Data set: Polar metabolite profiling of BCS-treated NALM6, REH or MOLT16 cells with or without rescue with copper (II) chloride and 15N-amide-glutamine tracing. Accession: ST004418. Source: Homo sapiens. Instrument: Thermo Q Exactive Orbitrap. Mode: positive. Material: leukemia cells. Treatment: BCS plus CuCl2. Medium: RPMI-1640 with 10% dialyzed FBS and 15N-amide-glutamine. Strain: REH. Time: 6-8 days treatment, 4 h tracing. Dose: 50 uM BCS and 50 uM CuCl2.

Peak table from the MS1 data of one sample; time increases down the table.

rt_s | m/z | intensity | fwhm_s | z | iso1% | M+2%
731 | 475.082 | 2.0e5 | 31 | - | - | -
732 | 524.970 | 3.5e5 | 17 | 1 | 26 | -
732 | 337.076 | 2.2e5 | 113 | - | - | -
732 | 142.939 | 1.6e5 | 15 | - | - | -
732 | 523.972 | 1.3e5 | 12 | - | - | -
732 | 505.095 | 1.1e5 | 18 | - | - | -
732 | 97.029 | 9.8e4 | 20 | - | - | -
732 | 529.924 | 9.0e4 | 15 | - | - | -
732 | 215.081 | 8.9e4 | 14 | - | - | -
732 | 566.978 | 8.5e4 | 17 | - | - | -
732 | 622.933 | 7.9e4 | 8 | - | - | -
734 | 548.971 | 9.0e5 | 17 | 1 | 30 | 16
734 | 507.940 | 8.9e5 | 17 | 1 | 28 | 16
734 | 502.003 | 5.3e5 | 17 | - | - | -
734 | 506.943 | 3.1e5 | 17 | - | - | -
734 | 547.973 | 3.1e5 | 17 | - | - | -
734 | 444.031 | 1.5e5 | 21 | - | - | -
734 | 97.027 | 7.6e4 | 17 | - | - | -
735 | 484.976 | 6.8e5 | 15 | - | - | -
735 | 320.060 | 6.6e5 | 15 | 1 | 11 | -
735 | 613.122 | 1.9e5 | 20 | 1 | 36 | -
735 | 243.026 | 1.4e5 | 18 | - | - | -
737 | 384.076 | 5.0e5 | 35 | 1 | 12 | -
737 | 401.102 | 1.8e5 | 18 | - | - | -
737 | 398.091 | 1.0e5 | 135 | - | - | -
737 | 292.981 | 9.5e4 | 14 | - | - | -
738 | 245.040 | 1.8e5 | 14 | - | - | -
738 | 310.008 | 1.6e5 | 15 | - | - | -
738 | 176.995 | 1.1e5 | 14 | - | - | -
738 | 439.938 | 1.1e5 | 17 | - | - | -
740 | 417.969 | 1.9e5 | 18 | - | - | -
740 | 389.032 | 1.6e5 | 17 | - | - | -
740 | 305.060 | 1.1e5 | 14 | - | - | -
740 | 618.070 | 9.2e4 | 36 | - | - | -
740 | 127.039 | 8.3e4 | 32 | - | - | -
740 | 400.968 | 8.0e4 | 18 | - | - | -
741 | 215.017 | 7.5e5 | 18 | 1 | 7 | -
741 | 341.002 | 6.1e5 | 21 | 1 | 6 | -
741 | 297.056 | 3.1e5 | 15 | 1 | 16 | 13
741 | 256.030 | 2.0e5 | 14 | - | - | -
741 | 396.076 | 1.3e5 | 38 | - | - | -
741 | 301.065 | 1.0e5 | 21 | - | - | -
741 | 225.016 | 7.8e4 | 18 | - | - | -
743 | 362.984 | 2.9e5 | 24 | - | - | -
743 | 356.081 | 9.7e4 | 27 | - | - | -
743 | 236.998 | 9.1e4 | 23 | - | - | -
744 | 384.966 | 1.3e5 | 26 | - | - | -
746 | 362.082 | 2.9e5 | 15 | 1 | 14 | 11
746 | 507.055 | 9.5e4 | 27 | - | - | -
747 | 385.047 | 8.9e4 | 15 | - | - | -
747 | 461.103 | 8.4e4 | 21 | - | - | -
752 | 485.986 | 7.9e5 | 15 | 1 | 10 | -
752 | 507.955 | 5.1e5 | 18 | 1 | 23 | 10
752 | 483.991 | 3.8e5 | 17 | - | - | -
752 | 484.989 | 3.7e5 | 17 | - | - | -
752 | 506.958 | 2.3e5 | 20 | - | - | -
752 | 505.960 | 1.8e5 | 15 | - | - | -
752 | 289.016 | 8.2e4 | 23 | - | - | -
753 | 529.938 | 8.0e4 | 41 | - | - | -
755 | 148.074 | 8.9e5 | 6 | - | - | -
755 | 203.067 | 7.7e5 | 8 | - | - | -
755 | 132.066 | 7.0e5 | 6 | - | - | -
755 | 232.081 | 6.2e5 | 6 | - | - | -
755 | 303.081 | 5.1e5 | 11 | - | - | -
755 | 263.087 | 4.9e5 | 6 | - | - | -
755 | 239.066 | 4.8e5 | 6 | - | - | -
755 | 192.051 | 4.7e5 | 6 | - | - | -
755 | 293.097 | 4.6e5 | 6 | - | - | -
755 | 250.092 | 4.4e5 | 6 | - | - | -
755 | 333.085 | 4.3e5 | 6 | - | - | -
755 | 319.076 | 4.1e5 | 6 | - | - | -
755 | 260.076 | 3.8e5 | 8 | - | - | -
755 | 233.077 | 3.2e5 | 6 | - | - | -
755 | 195.077 | 2.7e5 | 8 | - | - | -
755 | 191.067 | 2.6e5 | 6 | - | - | -
755 | 294.081 | 2.1e5 | 6 | - | - | -
755 | 149.071 | 2.0e5 | 6 | - | - | -
755 | 129.066 | 1.9e5 | 6 | - | - | -
755 | 368.080 | 1.9e5 | 8 | - | - | -
755 | 206.067 | 1.7e5 | 6 | - | - | -
755 | 153.066 | 1.6e5 | 12 | - | - | -
755 | 156.029 | 1.4e5 | 8 | - | - | -
755 | 367.096 | 1.2e5 | 11 | - | - | -
755 | 133.061 | 1.1e5 | 8 | - | - | -
755 | 232.093 | 9.9e4 | 6 | - | - | -
755 | 436.108 | 8.9e4 | 8 | - | - | -
755 | 249.024 | 8.3e4 | 15 | - | - | -
756 | 378.065 | 1.8e5 | 23 | - | - | -
756 | 400.087 | 1.4e5 | 17 | - | - | -
756 | 507.110 | 1.3e5 | 35 | - | - | -
756 | 342.042 | 1.1e5 | 14 | - | - | -
756 | 335.071 | 8.5e4 | 14 | - | - | -
756 | 640.043 | 8.1e4 | 17 | - | - | -
758 | 266.050 | 1.4e5 | 15 | - | - | -
758 | 271.005 | 1.3e5 | 15 | - | - | -
758 | 286.979 | 7.9e4 | 14 | - | - | -
758 | 292.987 | 7.2e4 | 15 | - | - | -
759 | 383.021 | 3.0e5 | 17 | 1 | 16 | -
759 | 270.148 | 7.2e4 | 75 | - | - | -
761 | 306.092 | 4.5e5 | 14 | - | - | -
761 | 328.074 | 4.3e5 | 12 | - | - | -
761 | 361.039 | 3.3e5 | 20 | - | - | -
761 | 248.040 | 2.8e5 | 15 | - | - | -
761 | 828.088 | 2.1e5 | 29 | - | - | -
761 | 344.048 | 9.4e4 | 11 | - | - | -
761 | 828.754 | 8.8e4 | 20 | - | - | -
761 | 176.140 | 8.7e4 | 27 | - | - | -
761 | 573.047 | 8.6e4 | 21 | - | - | -
761 | 232.043 | 7.3e4 | 24 | - | - | -
762 | 189.160 | 3.0e5 | 18 | - | - | -
762 | 234.077 | 1.4e5 | 23 | - | - | -
762 | 392.081 | 7.3e4 | 17 | - | - | -
764 | 709.931 | 3.3e5 | 68 | - | - | -
764 | 359.057 | 2.5e5 | 54 | - | - | -
764 | 993.705 | 1.7e5 | 39 | - | - | -
764 | 827.921 | 1.4e5 | 23 | 3 | 148 | -
764 | 828.422 | 1.4e5 | 27 | - | - | -
764 | 403.060 | 1.1e5 | 14 | - | - | -
764 | 259.938 | 1.1e5 | 18 | - | - | -
764 | 706.079 | 9.7e4 | 11 | - | - | -
764 | 343.026 | 7.4e4 | 33 | - | - | -
765 | 710.217 | 3.0e5 | 67 | - | - | -
765 | 710.360 | 2.0e5 | 48 | - | - | -
765 | 284.991 | 1.9e5 | 18 | - | - | -
767 | 243.965 | 7.6e5 | 18 | 1 | 8 | 5
767 | 424.101 | 5.0e5 | 14 | 1 | 18 | -
767 | 362.036 | 1.9e5 | 18 | - | - | -
767 | 993.905 | 1.7e5 | 55 | - | - | -
767 | 710.503 | 1.5e5 | 27 | - | - | -
767 | 345.049 | 1.4e5 | 20 | - | - | -
767 | 302.242 | 1.3e5 | 298 | - | - | -
767 | 709.644 | 1.1e5 | 30 | - | - | -
767 | 994.105 | 1.1e5 | 35 | - | - | -
767 | 483.973 | 9.9e4 | 15 | - | - | -
768 | 402.086 | 3.2e5 | 18 | 1 | 15 | -
768 | 407.042 | 3.1e5 | 32 | - | - | -
768 | 709.788 | 2.6e5 | 44 | - | - | -
768 | 485.053 | 1.9e5 | 17 | 1 | 18 | -
768 | 993.504 | 1.7e5 | 64 | - | - | -
768 | 464.940 | 1.6e5 | 18 | - | - | -
768 | 993.303 | 1.4e5 | 26 | 1 | 58 | -
768 | 320.000 | 1.2e5 | 20 | - | - | -
770 | 333.092 | 4.4e5 | 15 | 1 | 12 | -
770 | 480.098 | 3.4e5 | 18 | 1 | 20 | -
770 | 463.071 | 1.2e5 | 18 | - | - | -
770 | 304.023 | 1.1e5 | 21 | - | - | -
770 | 321.044 | 1.1e5 | 35 | - | - | -
770 | 397.087 | 7.6e4 | 20 | - | - | -
771 | 710.074 | 2.7e5 | 67 | - | - | -
771 | 621.566 | 1.2e5 | 71 | - | - | -
773 | 116.071 | 6.5e5 | 21 | 1 | 5 | -
773 | 115.087 | 1.5e5 | 20 | - | - | -
773 | 369.248 | 1.1e5 | 27 | - | - | -
774 | 334.076 | 3.9e5 | 14 | 1 | 13 | -
778 | 406.058 | 2.1e5 | 56 | 1 | 16 | -
778 | 710.646 | 7.8e4 | 41 | - | - | -
779 | 511.092 | 7.6e4 | 23 | - | - | -
781 | 185.093 | 7.5e5 | 6 | - | - | -
781 | 278.086 | 7.4e5 | 11 | - | - | -
781 | 148.074 | 4.9e5 | 6 | - | - | -
781 | 321.092 | 4.9e5 | 8 | - | - | -
781 | 132.066 | 4.2e5 | 6 | - | - | -
781 | 232.081 | 2.9e5 | 6 | - | - | -
781 | 250.092 | 2.3e5 | 6 | - | - | -
781 | 440.942 | 1.9e5 | 8 | - | - | -
781 | 239.066 | 1.7e5 | 9 | - | - | -
781 | 203.103 | 1.4e5 | 6 | - | - | -
781 | 308.090 | 1.1e5 | 6 | - | - | -
781 | 446.094 | 1.1e5 | 18 | - | - | -
784 | 621.190 | 9.9e4 | 78 | - | - | -
785 | 253.103 | 4.1e5 | 35 | 1 | 13 | -
785 | 536.008 | 9.2e4 | 27 | - | - | -
787 | 162.962 | 2.5e5 | 29 | - | - | -
787 | 184.944 | 1.3e5 | 32 | - | - | -
787 | 180.972 | 1.2e5 | 26 | - | - | -
788 | 339.054 | 1.1e5 | 15 | - | - | -
788 | 377.081 | 7.4e4 | 26 | - | - | -
791 | 621.315 | 1.2e5 | 99 | - | - | -
791 | 421.108 | 1.0e5 | 14 | - | - | -
793 | 523.999 | 4.4e5 | 20 | 1 | 36 | 15
793 | 545.966 | 1.6e5 | 18 | 1 | 44 | 40
793 | 386.071 | 1.2e5 | 17 | - | - | -
793 | 317.049 | 1.0e5 | 15 | - | - | -
793 | 327.033 | 8.1e4 | 14 | - | - | -
793 | 566.967 | 7.9e4 | 17 | - | - | -
794 | 345.044 | 5.3e5 | 15 | 1 | 15 | -
794 | 526.990 | 4.7e5 | 18 | 1 | 15 | -
794 | 548.960 | 1.5e5 | 17 | 1 | 29 | -
794 | 482.114 | 1.2e5 | 17 | - | - | -
794 | 586.993 | 9.6e4 | 17 | 1 | 46 | 38
794 | 385.060 | 9.2e4 | 17 | - | - | -
796 | 401.010 | 5.7e5 | 15 | 1 | 15 | -
796 | 407.019 | 1.6e5 | 17 | - | - | -
796 | 589.984 | 1.1e5 | 18 | 1 | 33 | -
797 | 621.690 | 9.8e4 | 47 | - | - | -
797 | 171.029 | 7.8e4 | 15 | - | - | -
797 | 278.134 | 7.5e4 | 30 | - | - | -
797 | 286.055 | 7.5e4 | 20 | - | - | -
799 | 369.052 | 2.7e5 | 14 | 1 | 14 | -
800 | 513.120 | 7.3e4 | 15 | - | - | -
803 | 161.129 | 4.6e5 | 20 | 1 | 7 | -
803 | 144.102 | 2.1e5 | 24 | - | - | -
805 | 520.105 | 2.5e5 | 18 | 1 | 23 | -
806 | 621.440 | 1.6e5 | 37 | - | - | -
806 | 457.074 | 9.6e4 | 15 | - | - | -
810 | 366.065 | 7.4e5 | 18 | 1 | 14 | -
810 | 331.028 | 1.3e5 | 15 | - | - | -
811 | 371.021 | 4.1e5 | 17 | 1 | 15 | -
811 | 348.055 | 1.1e5 | 17 | - | - | -
813 | 393.003 | 1.2e5 | 17 | - | - | -
820 | 172.982 | 7.3e4 | 23 | - | - | -
826 | 234.982 | 1.8e5 | 14 | - | - | -
832 | 347.071 | 3.3e5 | 15 | 1 | 22 | -
832 | 474.085 | 1.4e5 | 55 | 1 | 19 | -
834 | 369.052 | 8.3e4 | 20 | - | - | -
835 | 385.071 | 1.7e5 | 15 | 1 | 30 | -
835 | 464.004 | 1.0e5 | 17 | - | - | -
837 | 276.070 | 5.9e5 | 14 | 1 | 11 | -
837 | 194.045 | 5.5e5 | 14 | 1 | 10 | -
837 | 212.056 | 4.1e5 | 14 | 1 | 11 | -
837 | 286.055 | 3.8e5 | 14 | 1 | 16 | -
837 | 258.060 | 2.9e5 | 14 | 1 | 12 | -
837 | 380.128 | 2.3e5 | 14 | - | - | -
837 | 441.134 | 1.8e5 | 14 | - | - | -
837 | 73.902 | 1.5e5 | 9 | - | - | -
837 | 681.096 | 1.4e5 | 11 | - | - | -
837 | 422.035 | 1.2e5 | 15 | - | - | -
837 | 555.145 | 1.1e5 | 12 | - | - | -
837 | 176.034 | 8.0e4 | 14 | - | - | -
837 | 400.053 | 7.3e4 | 14 | - | - | -
838 | 687.106 | 2.9e5 | 12 | 1 | 29 | -
838 | 388.021 | 2.8e5 | 20 | 1 | 12 | -
838 | 382.014 | 1.5e5 | 17 | - | - | -
838 | 240.050 | 1.3e5 | 12 | - | - | -
838 | 660.171 | 1.3e5 | 11 | - | - | -
838 | 344.040 | 1.2e5 | 12 | - | - | -
838 | 407.053 | 1.1e5 | 15 | - | - | -
838 | 322.056 | 1.1e5 | 12 | - | - | -
838 | 501.156 | 1.0e5 | 11 | - | - | -
838 | 322.060 | 9.9e4 | 11 | - | - | -
838 | 714.889 | 8.5e4 | 20 | - | - | -
838 | 166.050 | 8.5e4 | 14 | - | - | -
838 | 714.639 | 8.4e4 | 20 | - | - | -
838 | 709.089 | 8.1e4 | 12 | - | - | -
838 | 425.139 | 7.7e4 | 12 | - | - | -
838 | 339.102 | 7.7e4 | 9 | - | - | -
840 | 246.181 | 4.7e5 | 20 | 1 | 12 | -
840 | 476.196 | 2.7e5 | 12 | 1 | 13 | -
840 | 468.182 | 1.5e5 | 9 | - | - | -
840 | 714.723 | 9.2e4 | 20 | - | - | -
840 | 203.103 | 9.2e4 | 52 | - | - | -
843 | 137.117 | 1.1e5 | 21 | - | - | -
843 | 714.556 | 8.9e4 | 27 | - | - | -
845 | 136.100 | 1.2e5 | 20 | - | - | -
845 | 90.095 | 1.2e5 | 18 | - | - | -
845 | 154.130 | 7.4e4 | 24 | - | - | -
846 | 129.102 | 1.1e5 | 37 | - | - | -
846 | 403.047 | 9.1e4 | 21 | - | - | -
846 | 443.094 | 7.7e4 | 20 | - | - | -
848 | 154.124 | 2.6e5 | 20 | - | - | -
848 | 177.109 | 1.3e5 | 18 | - | - | -
848 | 148.116 | 8.1e4 | 21 | - | - | -
852 | 199.091 | 1.6e5 | 18 | - | - | -
857 | 507.055 | 1.1e5 | 21 | - | - | -
866 | 70.065 | 1.3e5 | 6 | - | - | -
867 | 175.110 | 2.1e5 | 24 | - | - | -
869 | 175.107 | 1.2e5 | 24 | - | - | -
870 | 366.065 | 1.9e5 | 18 | - | - | -
872 | 371.021 | 1.2e5 | 17 | - | - | -
874 | 138.105 | 1.8e5 | 9 | - | - | -
875 | 158.093 | 7.0e5 | 24 | - | - | -
875 | 175.113 | 4.0e5 | 21 | - | - | -
875 | 157.109 | 1.1e5 | 23 | - | - | -
875 | 175.182 | 8.8e4 | 15 | - | - | -
875 | 144.139 | 7.4e4 | 419 | - | - | -
877 | 176.117 | 8.3e5 | 27 | 1 | 8 | -
877 | 175.111 | 4.6e5 | 23 | - | - | -
877 | 70.065 | 3.4e5 | 23 | - | - | -
877 | 185.119 | 2.0e5 | 27 | - | - | -
877 | 253.096 | 1.4e5 | 21 | - | - | -
878 | 130.098 | 5.7e5 | 26 | - | - | -
878 | 184.130 | 4.0e5 | 24 | - | - | -
878 | 219.083 | 3.7e5 | 21 | - | - | -
878 | 175.129 | 1.7e5 | 24 | - | - | -
878 | 198.186 | 1.2e5 | 496 | - | - | -
878 | 179.091 | 8.3e4 | 23 | - | - | -
878 | 238.115 | 8.0e4 | 21 | - | - | -
878 | 393.289 | 8.0e4 | 440 | - | - | -
880 | 88.076 | 5.9e5 | 12 | - | - | -
880 | 207.109 | 2.8e5 | 23 | - | - | -
880 | 185.135 | 1.4e5 | 14 | - | - | -
880 | 199.145 | 1.3e5 | 424 | - | - | -
880 | 75.076 | 1.2e5 | 27 | - | - | -
881 | 197.101 | 7.1e5 | 23 | 1 | 10 | -
881 | 175.127 | 3.5e5 | 27 | - | - | -
881 | 138.106 | 2.0e5 | 8 | - | - | -
881 | 116.071 | 2.0e5 | 32 | - | - | -
881 | 122.085 | 9.4e4 | 18 | - | - | -
881 | 175.132 | 9.0e4 | 21 | - | - | -
883 | 128.954 | 6.4e5 | 43 | - | - | -
883 | 167.104 | 2.4e5 | 24 | - | - | -
883 | 175.180 | 1.6e5 | 27 | - | - | -
883 | 229.091 | 1.5e5 | 21 | - | - | -
883 | 290.240 | 1.0e5 | 501 | - | - | -
884 | 186.134 | 9.2e4 | 26 | - | - | -
886 | 185.121 | 1.8e5 | 26 | - | - | -
886 | 175.057 | 1.5e5 | 27 | - | - | -
886 | 187.132 | 1.1e5 | 24 | - | - | -
886 | 198.149 | 9.0e4 | 498 | - | - | -
887 | 185.138 | 1.4e5 | 23 | - | - | -
889 | 139.123 | 4.4e5 | 496 | - | - | -
890 | 128.954 | 7.1e5 | 6 | - | - | -
890 | 521.064 | 2.4e5 | 24 | 1 | 19 | -
895 | 101.071 | 4.7e5 | 113 | - | - | -
899 | 184.181 | 1.3e5 | 448 | - | - | -
905 | 159.077 | 1.0e5 | 40 | - | - | -
907 | 391.959 | 7.4e4 | 235 | - | - | -
915 | 102.055 | 4.7e5 | 40 | - | - | -
922 | 218.186 | 6.2e5 | 124 | 1 | 11 | -
922 | 396.914 | 1.1e5 | 245 | - | - | -
930 | 403.043 | 7.8e4 | 19 | - | - | -
950 | 456.938 | 3.8e5 | 22 | 1 | 17 | 9
952 | 430.000 | 2.4e5 | 22 | - | - | -
953 | 478.919 | 1.0e5 | 22 | - | - | -
955 | 434.955 | 1.6e5 | 22 | 1 | 14 | -
956 | 440.942 | 1.1e5 | 6 | - | - | -
979 | 88.076 | 7.0e5 | 308 | - | - | -
979 | 207.098 | 9.7e4 | 40 | - | - | -
979 | 256.263 | 9.6e4 | 294 | - | - | -
984 | 798.994 | 2.0e5 | 29 | 1 | 41 | 26
984 | 142.123 | 7.4e4 | 458 | - | - | -
986 | 276.195 | 1.8e5 | 480 | - | - | -
989 | 236.124 | 2.9e5 | 34 | 1 | 10 | -
992 | 206.114 | 1.5e5 | 34 | - | - | -
993 | 212.165 | 2.0e5 | 547 | - | - | -
1015 | 322.909 | 1.3e5 | 260 | - | - | -
1015 | 400.886 | 1.3e5 | 260 | 1 | 30 | -
1015 | 180.045 | 7.9e4 | 242 | - | - | -
1017 | 244.190 | 7.0e5 | 555 | 1 | 16 | -
1018 | 289.248 | 1.6e5 | 105 | - | - | -
1020 | 315.173 | 1.5e5 | 305 | - | - | -
1020 | 242.175 | 7.3e4 | 443 | - | - | -
1021 | 113.108 | 3.6e5 | 428 | - | - | -
1021 | 172.134 | 2.6e5 | 481 | 1 | 12 | -
1021 | 170.118 | 1.2e5 | 496 | - | - | -
1027 | 177.107 | 3.4e5 | 32 | 1 | 11 | -
1027 | 304.898 | 1.0e5 | 259 | - | - | -
1027 | 90.091 | 8.3e4 | 456 | - | - | -
1029 | 280.983 | 8.2e4 | 207 | - | - | -
1035 | 420.999 | 7.6e4 | 22 | - | - | -
1043 | 177.087 | 2.1e5 | 34 | - | - | -
1049 | 164.103 | 3.7e5 | 57 | - | - | -
1051 | 382.875 | 8.3e4 | 231 | - | - | -
1055 | 311.944 | 8.6e4 | 176 | - | - | -
1055 | 278.902 | 8.4e4 | 233 | - | - | -
1061 | 351.936 | 2.2e5 | 159 | - | - | -
1066 | 378.899 | 1.1e5 | 173 | - | - | -
1071 | 375.936 | 2.0e5 | 202 | - | - | -
1071 | 274.994 | 1.2e5 | 173 | - | - | -
1072 | 244.932 | 9.7e4 | 259 | - | - | -
1074 | 256.983 | 8.8e4 | 195 | - | - | -
1078 | 221.017 | 8.9e4 | 266 | - | - | -
1078 | 97.991 | 7.9e4 | 350 | - | - | -
1081 | 166.091 | 4.0e5 | 32 | - | - | -
1081 | 452.880 | 1.4e5 | 164 | - | - | -
1085 | 197.017 | 1.5e5 | 176 | - | - | -
1088 | 161.050 | 1.2e5 | 176 | - | - | -
1091 | 135.077 | 1.2e5 | 31 | - | - | -
1091 | 302.242 | 8.6e4 | 87 | - | - | -
1092 | 440.942 | 1.0e5 | 39 | - | - | -
1094 | 418.892 | 7.7e4 | 84 | - | - | -
1097 | 374.902 | 3.6e5 | 130 | - | - | -
1097 | 297.959 | 1.5e5 | 164 | - | - | -
1098 | 198.001 | 9.2e4 | 170 | - | - | -
1102 | 438.840 | 1.2e5 | 68 | - | - | -
1102 | 140.959 | 7.7e4 | 233 | - | - | -
1103 | 273.959 | 9.7e4 | 142 | - | - | -
1105 | 143.040 | 3.3e5 | 227 | - | - | -
1111 | 422.866 | 9.3e4 | 63 | - | - | -
1112 | 378.873 | 8.4e4 | 40 | - | - | -
1114 | 119.040 | 9.4e4 | 133 | - | - | -
1116 | 202.922 | 1.3e5 | 40 | - | - | -
1117 | 186.944 | 2.6e5 | 59 | - | - | -
1117 | 296.925 | 2.1e5 | 54 | - | - | -
1117 | 266.914 | 8.6e4 | 45 | - | - | -
1117 | 400.855 | 7.2e4 | 14 | - | - | -
1119 | 226.937 | 2.0e5 | 15 | 1 | 16 | -
1119 | 362.897 | 8.6e4 | 23 | - | - | -
1119 | 202.934 | 8.4e4 | 36 | - | - | -
1119 | 202.069 | 7.6e4 | 34 | - | - | -
1120 | 292.907 | 1.9e5 | 12 | - | - | -
1120 | 464.843 | 1.3e5 | 9 | - | - | -
1120 | 218.949 | 1.0e5 | 32 | - | - | -
1120 | 398.871 | 1.0e5 | 11 | - | - | -
1128 | 206.943 | 8.2e4 | 9 | - | - | -
1129 | 203.223 | 1.9e5 | 28 | - | - | -
1129 | 163.112 | 1.7e5 | 499 | - | - | -
1129 | 219.174 | 8.3e4 | 43 | - | - | -
1131 | 159.169 | 1.9e5 | 24 | - | - | -
1131 | 273.166 | 1.2e5 | 7 | - | - | -
